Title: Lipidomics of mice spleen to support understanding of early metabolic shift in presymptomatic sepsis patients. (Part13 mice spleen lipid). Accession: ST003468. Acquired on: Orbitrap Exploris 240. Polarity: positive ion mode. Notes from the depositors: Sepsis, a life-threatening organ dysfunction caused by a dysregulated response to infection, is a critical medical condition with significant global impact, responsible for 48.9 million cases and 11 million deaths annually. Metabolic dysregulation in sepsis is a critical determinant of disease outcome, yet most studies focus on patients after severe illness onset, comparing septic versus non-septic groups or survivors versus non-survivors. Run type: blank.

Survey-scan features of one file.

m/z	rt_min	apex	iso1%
432.280	14.13	2.8e5	-
440.358	14.13	2.7e5	-
1196.313	14.13	2.3e5	-
1125.194	14.13	2.3e5	-
611.185	14.13	2.2e5	-
1482.241	14.13	2.2e5	-
520.333	14.13	1.9e5	-
1024.341	14.14	1.4e6	93
1354.254	14.14	8.9e5	112
1052.372	14.14	8.6e5	82
1333.225	14.14	7.1e5	-
1358.249	14.14	6.0e5	-
1039.356	14.14	5.3e5	-
1038.354	14.14	4.5e5	-
228.105	14.14	3.5e5	-
1416.278	14.14	3.3e5	-
1017.240	14.14	2.8e5	-
1019.238	14.14	2.7e5	-
704.213	14.14	2.6e5	-
558.422	14.14	2.4e5	-
331.248	14.14	1.8e5	-
1479.243	14.15	7.0e5	-
537.535	14.15	3.5e5	-
760.463	14.15	3.2e5	-
1071.133	14.15	3.1e5	-
1349.155	14.15	2.9e5	103
1463.212	14.15	2.3e5	-
629.196	14.15	2.3e5	-
426.342	14.15	2.1e5	-
1223.254	14.16	8.1e5	-
1233.369	14.16	6.2e5	-
1161.186	14.16	6.1e5	-
1329.306	14.16	2.6e5	-
625.237	14.16	2.3e5	-
1100.299	14.16	2.2e5	-
670.241	14.16	1.7e5	-
1203.226	14.17	1.3e6	-
770.258	14.17	1.2e6	69
1202.226	14.17	9.5e5	-
1327.316	14.17	8.1e5	-
686.440	14.17	6.4e5	-
1308.297	14.17	6.0e5	-
610.625	14.17	4.3e5	-
1069.134	14.17	3.5e5	-
889.304	14.18	2.1e6	75
888.304	14.18	1.9e6	-
722.528	14.18	1.5e6	-
1480.242	14.18	4.6e5	-
1254.331	14.18	4.0e5	125
1265.331	14.19	9.3e5	-
1343.333	14.19	6.8e5	-
1268.341	14.19	6.0e5	-
554.177	14.19	4.6e5	-
1067.644	14.20	1.1e6	47
628.195	14.20	7.1e5	-
1445.373	14.20	6.4e5	73
1232.371	14.20	4.3e5	-
1280.367	14.21	2.3e6	-
203.086	14.21	2.2e6	-
1140.732	14.21	2.1e6	80
1260.325	14.21	2.1e6	86
1321.380	14.21	1.9e6	-
1296.622	14.21	1.8e6	-
1296.101	14.21	1.7e6	79
299.062	14.21	1.6e6	-
355.070	14.21	1.6e6	30
1279.341	14.21	1.5e6	-
1294.106	14.21	1.2e6	-
268.978	14.21	1.1e6	-
1259.330	14.21	1.1e6	-
285.010	14.21	9.9e5	-
324.097	14.21	8.8e5	-
324.346	14.21	8.0e5	-
323.847	14.21	7.7e5	-
323.597	14.21	7.6e5	-
445.120	14.21	7.4e5	-
323.586	14.21	7.3e5	-
1308.385	14.21	6.9e5	77
1285.362	14.21	6.7e5	-
324.085	14.21	6.3e5	-
1448.256	14.21	5.9e5	-
452.395	14.21	5.8e5	-
1310.382	14.23	9.3e5	-
1389.289	14.23	6.7e5	-
227.451	14.23	5.6e5	-
1366.448	14.23	4.9e5	-
685.204	14.23	4.6e5	-
750.558	14.24	9.3e5	64
1147.331	14.24	6.5e5	-
548.504	14.24	6.4e5	-
482.406	14.24	5.7e5	-
1151.308	14.24	5.1e5	-
304.300	14.24	4.1e5	-
1357.316	14.25	1.1e6	-
1356.321	14.25	7.9e5	-
297.082	14.25	5.4e5	-
1229.304	14.25	4.9e5	-
1191.263	14.25	3.9e5	-
1204.372	14.25	3.8e5	-
1161.347	14.26	9.7e5	102
1192.259	14.26	5.3e5	73
1412.379	14.26	5.0e5	-
610.625	14.26	4.2e5	-
1253.333	14.26	3.5e5	-
698.256	14.26	2.5e5	-
1309.302	14.27	8.5e5	90
597.545	14.27	8.0e5	50
681.497	14.27	7.0e5	-
1233.044	14.27	6.1e5	-
677.487	14.27	5.1e5	-
1354.254	14.27	4.9e5	-
704.506	14.27	3.7e5	-
755.501	14.27	3.6e5	-
496.421	14.27	3.1e5	-
1392.184	14.27	2.6e5	-
1462.210	14.27	2.0e5	-
600.468	14.27	1.9e5	-
656.619	14.28	1.6e6	38
642.603	14.28	1.2e6	47
687.515	14.28	1.1e6	59
341.305	14.28	9.0e5	-
313.274	14.28	6.9e5	-
1308.297	14.28	5.9e5	-
749.484	14.28	4.7e5	-
1287.273	14.28	4.2e5	65
670.635	14.28	3.6e5	-
624.236	14.28	3.0e5	-
705.503	14.28	3.0e5	-
1041.336	14.28	3.0e5	-
1330.319	14.28	2.3e5	-
710.392	14.28	2.1e5	-
750.408	14.29	1.1e6	56
1341.331	14.29	5.2e5	98
983.259	14.29	3.4e5	63
1274.249	14.29	2.8e5	-
710.515	14.29	2.7e5	-
850.251	14.29	2.0e5	-
1112.340	14.30	2.1e6	103
778.590	14.30	1.7e6	50
299.062	14.30	1.0e6	-
1084.305	14.30	8.9e5	85
716.640	14.30	8.6e5	67
1099.326	14.30	7.9e5	95
1159.290	14.30	7.5e5	-
1098.320	14.30	6.9e5	-
1147.268	14.30	4.8e5	-
1356.250	14.30	4.1e5	-
549.507	14.30	3.3e5	-
950.802	14.30	2.6e5	-
1334.220	14.30	2.4e5	-
667.690	14.30	2.1e5	-
543.340	14.30	2.0e5	-
1314.303	14.30	1.9e5	-
811.101	14.30	1.9e5	-
1156.391	14.31	2.2e6	-
1116.514	14.31	1.1e6	-
1155.382	14.31	1.1e6	-
1115.194	14.31	1.1e6	123
359.029	14.31	9.1e5	-
1038.268	14.31	6.6e5	95
1037.271	14.31	5.9e5	-
1178.302	14.31	5.1e5	-
1141.367	14.31	4.6e5	-
438.379	14.31	4.5e5	-
368.425	14.31	3.4e5	-
963.713	14.31	3.1e5	93
1430.238	14.31	3.1e5	-
279.093	14.31	2.7e5	-
699.256	14.31	2.7e5	-
1143.261	14.31	2.4e5	-
225.043	14.31	2.4e5	-
332.331	14.31	2.3e5	-
721.596	14.32	1.2e6	52
1357.331	14.32	7.0e5	-
804.489	14.32	3.6e5	-
639.659	14.32	3.1e5	-
748.546	14.32	2.7e5	-
1186.358	14.33	2.0e6	105
950.285	14.33	7.5e5	75
1123.241	14.33	6.0e5	-
851.252	14.33	2.2e5	-
999.297	14.33	1.9e5	-
951.803	14.33	1.8e5	-
1010.324	14.34	1.1e6	92
1281.305	14.34	9.4e5	108
1161.283	14.34	5.4e5	65
770.257	14.34	3.1e5	-
1373.268	14.34	1.9e5	-
942.202	14.36	2.7e5	-
774.357	14.37	6.8e5	36
1355.364	14.37	6.0e5	80
1354.362	14.37	4.3e5	-
1101.306	14.37	3.2e5	102
784.666	14.37	1.8e5	-
1423.271	14.38	1.9e5	-
258.098	14.38	1.6e5	-
1124.241	14.38	1.6e5	-
610.625	14.38	1.6e5	-
1076.304	14.38	1.5e5	-
772.274	14.39	1.6e6	74
